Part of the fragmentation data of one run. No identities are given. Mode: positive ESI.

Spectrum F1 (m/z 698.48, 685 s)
{"peak_list": {"698.49": 100, "226.95": 42, "430.91": 18, "566.89": 18, "362.92": 13, "158.97": 12, "696.50": 9, "698.72": 8, "498.90": 7, "621.42": 6, "634.88": 6, "669.48": 6, "695.48": 5, "698.86": 5, "145.22": 5, "633.62": 5, "633.49": 5, "363.05": 5, "422.88": 5, "696.01": 5, "544.80": 4, "698.56": 4, "530.84": 4, "587.90": 4, "294.95": 4, "311.29": 4, "669.98": 4, "397.41": 4, "401.94": 4, "696.67": 4, "430.82": 4, "435.24": 4, "567.89": 4, "456.94": 4, "611.95": 4, "633.41": 4}}

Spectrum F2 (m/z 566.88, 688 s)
{"peak_list": {"362.92": 100, "226.95": 83, "430.91": 61, "158.96": 44, "294.94": 25, "227.96": 18, "533.34": 18, "566.62": 13, "563.36": 12, "431.93": 11, "282.31": 10, "564.37": 9, "87.93": 9, "284.29": 9, "270.88": 9, "534.34": 9, "216.93": 9, "565.32": 9, "151.02": 9, "255.29": 9, "493.55": 9, "177.16": 8, "268.29": 8, "363.94": 8, "492.56": 8, "510.58": 8, "297.99": 8, "464.50": 8, "564.61": 8, "130.04": 8, "498.89": 7, "563.60": 6}}

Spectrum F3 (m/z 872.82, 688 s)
{"peak_list": {"226.95": 100, "566.89": 30, "430.92": 23, "702.85": 18, "363.93": 17, "158.96": 16, "869.69": 16, "294.94": 15, "362.92": 14, "872.56": 14, "868.63": 14, "634.87": 13, "593.28": 12, "634.92": 12, "228.96": 11, "812.85": 11, "870.66": 11, "610.90": 10, "838.84": 10, "843.58": 10, "797.61": 9, "432.93": 9, "515.82": 9, "734.91": 9, "488.81": 9, "535.06": 8, "532.49": 8, "596.91": 8, "501.27": 8, "535.26": 8, "540.78": 8, "534.27": 8, "535.01": 8, "321.23": 8, "463.21": 8, "673.90": 8}}

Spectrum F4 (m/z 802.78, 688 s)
{"peak_list": {"226.95": 100, "430.91": 34, "498.89": 18, "566.89": 18, "158.97": 16, "227.96": 16, "499.89": 14, "634.87": 12, "80.05": 10, "362.92": 10, "624.84": 10, "698.49": 10, "90.97": 10, "364.92": 9, "50.70": 9, "71.18": 9, "567.88": 9, "635.91": 8, "363.86": 8, "294.94": 8, "488.81": 8, "219.68": 8, "335.03": 8, "431.91": 8, "329.24": 7, "522.60": 7, "692.85": 7, "770.85": 7, "800.69": 7, "464.89": 7, "799.47": 7, "267.26": 7, "463.16": 7, "330.24": 7, "335.17": 7, "800.74": 7}}

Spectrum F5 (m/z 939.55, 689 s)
{"peak_list": {"629.24": 100, "939.56": 76, "630.24": 35, "226.95": 27, "661.26": 23, "515.23": 20, "558.22": 17, "514.23": 15, "570.22": 15, "631.23": 12, "430.90": 11, "586.24": 10, "662.27": 10, "222.96": 9, "568.24": 9, "574.24": 9, "567.24": 9, "553.22": 8, "554.22": 8, "612.24": 7, "566.88": 7, "571.23": 7, "585.25": 7, "573.24": 7, "509.23": 7, "575.27": 6, "617.27": 6, "362.92": 6, "935.59": 5, "503.24": 5, "559.24": 5, "632.23": 5, "611.23": 5, "643.25": 5, "587.22": 5, "625.13": 5}}

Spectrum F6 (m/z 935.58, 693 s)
{"peak_list": {"629.23": 100, "630.24": 29, "514.23": 20, "226.95": 17, "661.26": 13, "585.25": 12, "570.22": 9, "294.94": 9, "573.24": 8, "617.27": 7, "553.22": 7, "559.24": 7, "567.24": 6, "503.24": 6, "935.58": 6, "430.91": 6, "662.28": 6, "611.22": 6, "634.88": 5, "554.21": 5, "568.24": 5, "158.96": 5, "802.80": 5, "470.24": 4, "541.25": 4, "618.27": 4, "571.23": 4, "599.25": 4, "535.20": 4}}

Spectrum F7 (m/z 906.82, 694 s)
{"peak_list": {"226.95": 100, "634.87": 56, "362.93": 43, "702.86": 34, "770.86": 33, "430.91": 33, "158.96": 32, "903.56": 32, "566.89": 30, "904.57": 11, "906.59": 10, "906.54": 10, "703.87": 10, "906.83": 10, "498.90": 10, "294.94": 9, "838.83": 9, "313.02": 8, "902.59": 8, "634.70": 8, "149.05": 8, "886.56": 8, "825.54": 8, "230.99": 7, "315.96": 7, "565.27": 7, "228.95": 7, "624.85": 7, "840.74": 7, "842.49": 7, "771.83": 7, "773.64": 7, "558.85": 6, "782.10": 6, "402.06": 6, "494.56": 6}}

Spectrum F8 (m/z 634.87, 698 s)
{"peak_list": {"226.95": 100, "362.93": 80, "430.92": 66, "158.96": 38, "294.94": 14, "364.93": 11, "363.93": 9, "498.91": 8, "432.92": 6, "228.96": 6, "431.92": 6, "634.88": 5, "50.10": 5, "265.20": 5, "492.82": 5, "141.54": 5, "76.88": 5, "360.17": 5, "135.05": 4, "278.15": 4, "338.26": 4, "105.90": 4, "378.89": 4, "632.43": 4}}

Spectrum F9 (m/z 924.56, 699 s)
{"peak_list": {"920.58": 100, "922.01": 87, "921.59": 50, "924.56": 44, "919.58": 37, "537.22": 37, "226.95": 28, "923.01": 27, "645.28": 26, "581.27": 25, "567.25": 21, "888.55": 19, "613.24": 19, "505.25": 18, "640.28": 18, "538.23": 18, "362.92": 17, "523.25": 15, "553.26": 14, "642.28": 12, "789.99": 11, "582.27": 11, "608.26": 10, "641.29": 10, "583.26": 10, "580.26": 10, "610.25": 10, "646.27": 10, "506.24": 10, "568.25": 10, "566.25": 10, "615.25": 9, "465.23": 9, "554.28": 9, "504.25": 9, "609.26": 9}}

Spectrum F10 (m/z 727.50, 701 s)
{"peak_list": {"727.51": 100, "226.95": 19, "685.43": 14, "320.86": 12, "498.90": 11, "727.82": 10, "430.91": 10, "592.81": 9, "686.44": 9, "385.17": 9, "137.10": 8, "146.11": 8, "286.90": 8, "521.14": 8, "593.82": 7, "725.04": 7, "294.94": 7, "388.85": 7, "453.51": 7, "592.90": 7, "688.43": 7, "420.88": 7, "688.50": 7, "725.71": 7, "159.97": 7, "295.96": 7, "441.14": 7, "698.46": 7, "698.50": 7, "362.92": 7, "374.97": 7, "493.96": 7, "610.91": 7, "657.16": 7, "702.86": 7, "724.62": 7}}

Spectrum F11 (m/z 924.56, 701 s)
{"peak_list": {"920.58": 100, "922.01": 85, "537.22": 62, "924.56": 52, "921.59": 45, "582.27": 39, "226.95": 34, "362.92": 31, "923.00": 29, "919.57": 28, "645.27": 27, "609.26": 27, "158.97": 26, "581.27": 24, "613.24": 24, "640.29": 20, "641.29": 20, "641.34": 20, "522.26": 18, "580.26": 16, "568.24": 15, "922.59": 14, "504.25": 14, "566.24": 14, "505.26": 14, "646.26": 14, "608.25": 13, "888.56": 13, "269.74": 13, "523.26": 13, "802.55": 13, "538.23": 12, "481.25": 12, "661.28": 12, "611.27": 12, "430.93": 12}}

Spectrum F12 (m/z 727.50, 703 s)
{"peak_list": {"727.50": 100, "685.44": 66, "686.44": 20, "226.95": 13, "687.42": 12, "725.53": 10, "724.70": 9, "200.95": 7, "720.78": 7, "491.84": 7, "173.15": 7, "488.88": 7, "727.79": 7, "158.96": 7, "320.86": 7, "220.77": 7, "658.92": 7, "727.67": 7, "727.90": 7, "108.06": 7, "283.30": 7, "561.96": 6, "698.51": 6, "403.30": 6, "657.36": 6, "215.40": 6, "431.92": 6, "694.51": 6, "585.19": 6, "368.87": 6, "420.87": 6, "614.25": 6, "710.64": 6, "430.91": 6, "456.83": 6, "589.14": 6}}

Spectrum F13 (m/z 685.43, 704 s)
{"peak_list": {"685.43": 100, "158.96": 4, "226.95": 3, "500.92": 3, "227.96": 3, "362.93": 3, "664.45": 3, "472.33": 3, "135.10": 3, "392.37": 3, "498.91": 3, "517.87": 3, "558.19": 3, "683.28": 3, "683.41": 3, "347.28": 3, "685.34": 3, "234.93": 3, "537.93": 3, "683.55": 3, "682.62": 3, "685.71": 3, "311.93": 3, "621.40": 3, "283.97": 3, "617.55": 3, "685.57": 2, "494.56": 2}}

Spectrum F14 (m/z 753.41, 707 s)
{"peak_list": {"685.43": 100, "686.44": 28, "226.95": 21, "687.43": 20, "753.40": 12, "711.38": 11, "709.38": 10, "514.86": 9, "749.50": 8, "245.46": 8, "249.18": 8, "592.79": 8, "703.45": 8, "158.96": 8, "478.60": 7, "753.44": 7, "362.92": 7, "446.88": 7, "457.86": 7, "481.82": 7, "697.60": 7, "200.95": 7, "472.91": 7, "542.92": 7, "566.89": 7, "613.98": 7, "447.90": 6, "636.12": 6, "228.96": 6, "495.25": 6, "702.87": 6, "689.55": 6, "712.39": 5, "710.37": 5, "751.52": 4}}

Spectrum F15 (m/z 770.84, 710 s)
{"peak_list": {"226.95": 100, "498.90": 48, "158.96": 35, "566.89": 26, "430.91": 23, "634.88": 21, "702.90": 15, "362.93": 14, "226.91": 13, "567.89": 12, "499.89": 11, "729.02": 9, "768.79": 9, "134.10": 9, "228.96": 9, "431.91": 9, "706.91": 9, "156.99": 9, "570.25": 9, "109.10": 8, "227.96": 8, "501.92": 8, "352.90": 8, "294.21": 8, "415.22": 8, "701.42": 8, "720.82": 8, "216.92": 8, "701.07": 8, "447.89": 8, "62.31": 7, "90.98": 7, "497.12": 7, "700.66": 7, "195.01": 7, "432.93": 7}}

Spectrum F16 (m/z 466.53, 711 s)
{"peak_list": {"466.54": 100, "226.95": 17, "466.32": 8, "362.92": 5, "464.52": 5, "158.97": 4, "464.31": 4, "303.14": 3, "204.12": 3, "360.20": 3, "461.90": 3, "97.10": 3, "466.43": 3, "356.15": 3, "417.53": 3, "466.82": 3, "466.89": 3, "242.28": 3, "328.97": 3, "298.85": 3, "439.28": 3, "431.04": 3, "464.69": 3, "346.73": 3, "400.99": 3, "454.57": 2, "463.32": 2}}

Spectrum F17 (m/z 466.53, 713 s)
{"peak_list": {"466.53": 100, "226.95": 10, "466.32": 9, "158.96": 7, "466.82": 6, "362.92": 6, "242.29": 5, "430.91": 5, "463.29": 4, "464.53": 4, "139.36": 3, "243.90": 3, "466.45": 3, "455.52": 3, "364.93": 3, "184.89": 2, "449.07": 2, "134.10": 2, "338.03": 2, "352.79": 2, "353.02": 2, "159.97": 2, "327.15": 2, "406.07": 2, "466.24": 2, "463.13": 2, "466.14": 2, "329.23": 2, "394.18": 2, "263.12": 2, "431.28": 2, "451.79": 2, "466.63": 2}}

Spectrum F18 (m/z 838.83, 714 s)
{"peak_list": {"226.95": 100, "702.86": 65, "566.89": 53, "430.91": 35, "362.93": 27, "770.85": 22, "634.87": 16, "567.89": 15, "498.90": 13, "294.94": 12, "771.81": 12, "838.83": 9, "568.89": 8, "290.09": 7, "227.95": 7, "566.44": 7, "783.92": 7, "451.91": 6, "126.66": 6, "440.87": 6, "703.87": 6, "567.07": 5, "175.12": 5, "431.93": 5, "73.49": 5, "254.20": 5, "434.89": 5, "514.86": 5, "704.89": 5, "758.06": 5, "677.53": 5, "209.33": 5, "265.96": 5, "637.87": 5, "836.57": 5, "242.92": 5}}

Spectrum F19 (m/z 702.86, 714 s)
{"peak_list": {"430.91": 100, "226.95": 94, "158.96": 50, "362.92": 36, "498.90": 30, "566.89": 21, "432.91": 15, "431.92": 13, "699.58": 11, "567.89": 11, "698.98": 10, "570.86": 9, "607.40": 9, "699.99": 9, "184.21": 9, "366.96": 8, "698.47": 8, "699.49": 8, "699.66": 8, "294.95": 8, "435.05": 8, "568.87": 8, "227.95": 8, "669.46": 8, "232.59": 7, "272.08": 7, "362.97": 7, "620.91": 7, "669.96": 7, "162.03": 7, "205.60": 7, "669.89": 7, "70.50": 6, "495.27": 6, "79.23": 6, "266.28": 6}}

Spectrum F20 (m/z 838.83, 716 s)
{"peak_list": {"226.95": 100, "430.91": 37, "566.89": 31, "702.87": 29, "634.87": 27, "362.93": 17, "158.97": 16, "770.84": 15, "137.07": 10, "360.44": 10, "626.79": 10, "227.95": 9, "567.88": 9, "635.89": 9, "382.90": 8, "291.91": 8, "482.77": 8, "835.63": 7, "454.15": 7, "483.31": 7, "175.12": 7, "308.96": 7, "294.94": 7, "311.93": 7, "838.85": 7, "771.90": 7, "812.86": 7, "336.93": 6, "538.26": 6, "200.95": 6, "269.96": 6, "522.26": 6, "685.42": 6, "172.51": 6, "608.85": 6, "134.90": 6}}

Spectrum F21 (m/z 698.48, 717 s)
{"peak_list": {"226.95": 100, "430.91": 86, "566.89": 55, "698.49": 29, "634.87": 25, "498.90": 22, "158.96": 21, "278.89": 12, "698.78": 11, "112.83": 10, "422.88": 10, "67.51": 10, "666.56": 10, "311.30": 9, "377.64": 9, "567.00": 9, "556.88": 9, "634.49": 9, "271.90": 9, "324.99": 9, "562.90": 9, "695.75": 9, "56.88": 8, "531.84": 8, "696.71": 8, "669.48": 8, "567.28": 8, "695.50": 8, "494.87": 8, "669.96": 8, "698.68": 8, "362.92": 6}}

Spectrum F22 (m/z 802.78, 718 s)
{"peak_list": {"226.95": 100, "498.90": 18, "430.91": 16, "362.93": 15, "158.96": 13, "614.60": 9, "136.11": 8, "243.95": 8, "429.76": 8, "427.41": 8, "294.94": 7, "399.19": 7, "771.84": 7, "146.12": 7, "363.92": 7, "566.89": 7, "242.93": 6, "500.91": 6, "645.44": 6, "431.92": 6, "437.14": 6, "229.66": 6, "425.26": 6, "439.01": 6, "286.59": 6, "336.94": 6, "666.79": 6, "800.59": 6, "226.99": 5, "702.85": 5, "770.85": 5}}

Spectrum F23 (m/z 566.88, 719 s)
{"peak_list": {"226.95": 100, "362.92": 74, "430.92": 59, "158.96": 45, "566.62": 26, "364.93": 19, "294.94": 17, "363.91": 16, "90.98": 14, "566.89": 14, "563.42": 13, "305.79": 11, "159.04": 10, "254.28": 10, "372.17": 10, "178.85": 10, "255.40": 10, "228.95": 9, "268.29": 9, "381.73": 9, "492.56": 8, "310.32": 8, "432.92": 8, "466.53": 8, "507.14": 8, "158.92": 8, "229.07": 8, "240.27": 8, "295.94": 8, "522.55": 8, "294.47": 7, "468.20": 7, "431.92": 7, "498.91": 7, "564.60": 7, "493.55": 6}}

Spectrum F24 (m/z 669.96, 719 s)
{"peak_list": {"226.95": 100, "430.91": 57, "669.96": 40, "158.96": 36, "362.92": 36, "498.90": 14, "179.90": 10, "158.61": 10, "496.33": 10, "284.26": 9, "400.98": 8, "582.90": 8, "640.39": 8, "260.04": 8, "506.51": 8, "598.40": 8, "329.32": 8, "431.92": 8, "463.03": 8, "216.93": 8, "397.34": 8, "566.88": 8, "648.70": 8, "338.96": 8, "451.34": 7, "284.86": 7, "363.91": 7, "399.18": 7, "619.05": 7, "225.04": 7, "289.18": 7, "667.41": 7, "227.96": 7, "537.89": 7, "582.48": 7, "651.87": 7}}

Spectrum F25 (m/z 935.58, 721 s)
{"peak_list": {"629.24": 100, "630.24": 42, "514.23": 19, "935.59": 19, "585.24": 19, "661.26": 16, "553.22": 11, "570.22": 11, "573.25": 11, "634.88": 11, "226.95": 10, "558.22": 10, "567.23": 8, "770.85": 7, "515.24": 7, "552.25": 7, "631.24": 6, "662.27": 6, "639.28": 6, "362.92": 5, "586.25": 5, "617.27": 5, "543.23": 5, "558.26": 5, "611.23": 5, "658.29": 5, "535.21": 5, "447.26": 4, "554.22": 4, "509.22": 4, "557.23": 4, "627.82": 4, "771.86": 4, "571.23": 4, "430.92": 4, "537.24": 4}}

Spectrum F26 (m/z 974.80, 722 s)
{"peak_list": {"226.95": 100, "362.93": 49, "838.84": 47, "770.86": 38, "702.87": 38, "430.91": 32, "566.89": 23, "158.96": 21, "498.90": 18, "634.87": 15, "828.58": 12, "703.86": 10, "187.46": 9, "494.55": 9, "872.84": 9, "388.84": 9, "771.84": 9, "932.56": 9, "363.75": 9, "666.81": 9, "704.90": 9, "906.83": 9, "913.31": 9, "185.92": 9, "839.86": 9, "400.89": 8, "208.94": 8, "839.33": 8, "171.57": 8, "404.91": 8, "363.93": 8, "438.96": 8, "531.62": 8, "601.20": 8, "295.94": 7, "910.27": 7}}

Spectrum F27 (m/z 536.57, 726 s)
{"peak_list": {"536.58": 100, "226.95": 18, "444.39": 16, "533.34": 16, "119.08": 15, "158.96": 13, "362.93": 13, "471.81": 13, "459.96": 12, "284.30": 11, "300.16": 11, "532.38": 10, "299.30": 10, "133.10": 9, "484.54": 9, "237.16": 9, "282.28": 9, "534.60": 9, "255.29": 8, "533.86": 8, "184.89": 8, "197.13": 8, "211.17": 8, "255.24": 8, "308.85": 8, "422.62": 8, "154.08": 8, "212.15": 8, "253.20": 8, "504.12": 8, "520.57": 8, "174.95": 8, "256.29": 8, "401.31": 8, "413.29": 8, "533.81": 8}}

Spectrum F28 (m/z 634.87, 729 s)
{"peak_list": {"226.95": 100, "362.93": 85, "430.91": 70, "158.97": 59, "363.93": 16, "431.91": 16, "419.99": 10, "294.94": 10, "498.89": 9, "631.44": 9, "90.97": 9, "415.15": 8, "230.93": 8, "309.30": 8, "162.94": 8, "293.98": 8, "633.28": 8, "132.34": 8, "588.42": 8, "454.02": 7, "634.50": 7, "593.35": 7, "367.08": 7, "532.57": 7, "625.92": 7, "81.89": 7, "296.94": 7, "634.89": 7, "327.34": 7, "338.91": 7, "634.69": 7, "158.92": 6, "465.51": 6, "172.98": 6, "183.00": 6, "283.26": 6}}

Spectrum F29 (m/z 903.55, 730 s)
{"peak_list": {"226.95": 100, "903.56": 64, "503.25": 46, "362.93": 42, "538.25": 42, "634.88": 39, "430.91": 32, "625.27": 31, "565.25": 31, "607.26": 22, "537.26": 21, "770.85": 20, "702.86": 20, "521.26": 19, "626.28": 19, "623.29": 18, "566.26": 18, "539.25": 17, "592.26": 16, "540.26": 15, "494.26": 14, "566.89": 14, "901.58": 13, "158.97": 13, "559.25": 12, "660.79": 12, "352.90": 11, "227.96": 11, "606.25": 11, "838.84": 11, "532.29": 10, "624.26": 10, "520.24": 10, "885.54": 10, "208.62": 10, "301.57": 9}}

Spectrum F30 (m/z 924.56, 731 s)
{"peak_list": {"922.01": 100, "537.23": 78, "920.58": 46, "226.95": 40, "923.01": 40, "645.27": 38, "924.58": 34, "538.23": 28, "613.24": 28, "922.85": 20, "919.58": 20, "921.58": 20, "646.28": 17, "158.96": 17, "609.26": 16, "362.93": 15, "553.27": 15, "889.57": 14, "799.55": 14, "888.55": 13, "523.26": 13, "566.90": 13, "614.24": 12, "641.28": 12, "651.87": 11, "580.27": 11, "581.22": 11, "789.98": 11, "581.26": 10, "677.99": 10, "642.30": 10, "770.85": 10, "582.27": 10, "387.10": 10, "924.68": 10, "608.27": 9}}

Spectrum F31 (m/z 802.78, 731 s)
{"peak_list": {"226.95": 100, "158.97": 45, "430.92": 27, "498.90": 27, "362.93": 18, "566.89": 14, "47.14": 9, "371.16": 9, "136.11": 8, "146.12": 8, "408.88": 8, "263.09": 8, "177.05": 7, "456.91": 7, "524.35": 7, "561.42": 7, "735.49": 7, "664.91": 7, "137.10": 7, "216.93": 7, "631.48": 7, "636.57": 7, "330.24": 6, "802.41": 6, "225.01": 6, "294.94": 6, "632.13": 6, "228.95": 6, "506.56": 6, "567.89": 6, "770.84": 6, "447.89": 6, "499.91": 6, "799.60": 6, "363.17": 6, "634.86": 5}}

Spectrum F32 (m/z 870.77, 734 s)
{"peak_list": {"226.95": 100, "566.89": 30, "430.92": 14, "634.89": 14, "593.28": 13, "294.94": 12, "592.28": 12, "594.27": 11, "362.93": 11, "124.30": 10, "145.09": 10, "425.16": 9, "595.28": 8, "868.83": 8, "292.97": 8, "735.15": 8, "799.15": 8, "420.90": 8, "657.48": 8, "548.90": 7, "807.04": 7, "320.87": 7, "522.25": 7, "71.50": 7, "158.97": 7, "312.94": 7, "331.23": 7, "227.95": 7, "259.00": 7, "363.93": 7, "378.91": 7, "549.24": 7, "197.08": 6, "591.26": 6, "868.72": 6, "78.79": 6}}

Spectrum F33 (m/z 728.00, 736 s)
{"peak_list": {"685.43": 100, "686.44": 36, "687.45": 22, "226.95": 16, "728.01": 16, "498.90": 9, "688.45": 8, "362.92": 8, "577.47": 7, "521.17": 7, "463.41": 7, "660.78": 7, "665.47": 6, "322.86": 6, "453.28": 6, "688.58": 6, "354.89": 6, "120.09": 6, "273.02": 6, "386.93": 6, "524.83": 6, "685.53": 6, "273.14": 5, "430.92": 5, "629.70": 5, "250.92": 5, "227.95": 5, "448.58": 5, "489.89": 5, "294.94": 5, "320.90": 5, "522.84": 5, "657.57": 5, "725.60": 5, "566.88": 5, "320.86": 4}}

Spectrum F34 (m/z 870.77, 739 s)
{"peak_list": {"226.95": 100, "593.27": 29, "566.89": 23, "430.91": 17, "634.87": 16, "362.93": 15, "770.88": 14, "867.56": 13, "158.96": 13, "702.87": 11, "498.91": 11, "592.27": 10, "90.98": 9, "554.82": 9, "225.11": 9, "135.06": 8, "363.93": 8, "446.90": 8, "608.50": 8, "181.05": 7, "238.90": 7, "533.26": 7, "635.88": 7, "805.79": 7, "404.92": 7, "772.87": 7, "867.68": 7, "294.94": 7, "466.54": 7, "531.83": 7, "545.42": 7, "551.57": 7, "838.82": 7, "853.63": 7, "594.28": 6, "794.72": 6}}

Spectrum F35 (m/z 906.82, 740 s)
{"peak_list": {"226.95": 100, "634.88": 28, "770.85": 22, "362.93": 17, "702.87": 16, "430.92": 16, "158.96": 13, "904.57": 11, "903.56": 10, "566.89": 10, "537.26": 9, "626.27": 8, "625.27": 8, "591.27": 7, "532.25": 7, "838.85": 7, "498.89": 6, "566.25": 6, "538.26": 6, "608.25": 6, "635.89": 6, "565.24": 6, "902.59": 6, "570.22": 5, "726.60": 5, "362.97": 5, "592.27": 5, "772.86": 5, "607.32": 5, "90.98": 5, "606.24": 5, "521.26": 4, "818.56": 4, "294.94": 4, "796.87": 4, "227.95": 4}}

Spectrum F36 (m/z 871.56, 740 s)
{"peak_list": {"226.95": 100, "430.91": 39, "566.89": 38, "593.28": 35, "362.93": 30, "871.57": 30, "592.27": 28, "158.97": 26, "594.31": 19, "594.27": 17, "431.93": 13, "702.87": 12, "634.88": 12, "269.99": 11, "534.26": 11, "309.08": 10, "868.37": 10, "357.15": 9, "788.75": 9, "498.90": 9, "328.90": 9, "503.25": 9, "869.66": 9, "298.27": 9, "157.09": 8, "219.93": 8, "294.94": 8, "568.90": 8, "598.86": 8, "502.93": 8, "596.28": 8, "226.99": 8, "362.85": 8, "736.87": 8, "799.00": 8, "869.71": 8}}

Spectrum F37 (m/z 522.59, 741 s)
{"peak_list": {"522.60": 100, "270.32": 5, "226.95": 4, "320.86": 3, "520.58": 3, "228.96": 2, "268.30": 2, "148.00": 2, "295.95": 2, "519.85": 2, "253.87": 1, "417.36": 1, "504.45": 1, "226.26": 1, "322.49": 1, "516.84": 1, "343.98": 1, "522.83": 1, "330.84": 1, "520.48": 1, "216.05": 1, "216.93": 1, "296.32": 1, "376.54": 1, "244.10": 1, "475.68": 1, "519.28": 1, "423.11": 1, "320.95": 1, "436.50": 1, "520.14": 1, "520.38": 1, "522.19": 1, "388.85": 1, "468.33": 1, "514.64": 1}}

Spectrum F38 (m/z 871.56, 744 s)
{"peak_list": {"226.95": 100, "593.27": 38, "566.89": 37, "871.58": 31, "362.93": 30, "430.91": 29, "592.26": 20, "594.28": 20, "533.26": 18, "158.96": 16, "498.90": 13, "420.88": 11, "294.95": 10, "550.24": 10, "565.19": 10, "194.88": 9, "379.91": 9, "536.57": 9, "265.96": 8, "468.35": 8, "871.65": 8, "869.71": 8, "357.62": 8, "132.51": 8, "535.26": 7, "594.33": 7, "703.86": 7, "268.21": 7, "227.95": 7, "313.27": 7, "393.03": 7, "227.01": 7, "591.27": 7, "802.67": 7, "869.65": 7, "334.25": 7}}

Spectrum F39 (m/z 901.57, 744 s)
{"peak_list": {"226.95": 100, "362.92": 43, "591.26": 32, "430.92": 30, "634.87": 21, "770.84": 19, "702.86": 17, "901.58": 16, "498.90": 14, "625.26": 14, "623.29": 14, "563.26": 14, "549.26": 11, "158.96": 11, "503.25": 11, "897.57": 10, "294.94": 9, "540.27": 9, "537.24": 9, "627.86": 9, "573.76": 9, "611.25": 9, "897.73": 8, "488.89": 8, "697.08": 8, "199.32": 8, "490.25": 8, "565.16": 8, "592.25": 8, "899.62": 8, "242.92": 8, "379.86": 8, "524.64": 8, "673.59": 8, "522.59": 8, "545.43": 8}}

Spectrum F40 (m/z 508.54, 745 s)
{"peak_list": {"508.55": 100, "256.26": 21, "371.17": 7, "254.28": 5, "226.95": 5, "506.52": 5, "284.29": 5, "362.92": 5, "302.91": 4, "430.28": 4, "258.27": 4, "357.87": 4, "440.15": 4, "439.15": 3, "508.46": 3, "451.79": 3, "441.30": 3, "357.84": 3, "437.88": 3, "508.27": 3, "508.65": 3, "122.54": 3, "326.34": 3, "492.74": 3, "505.35": 3, "355.07": 3, "508.31": 3, "354.38": 3, "430.92": 3, "285.31": 3, "254.70": 3, "369.64": 3, "371.87": 3, "372.17": 3, "374.17": 3, "464.48": 3}}

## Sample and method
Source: Cyanobacteria
Mass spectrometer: maXis
Preparation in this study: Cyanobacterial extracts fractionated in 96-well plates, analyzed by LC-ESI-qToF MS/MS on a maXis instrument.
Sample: method: LC-ESI-qToF MS/MS, maXis
Project: Cyanobacteria
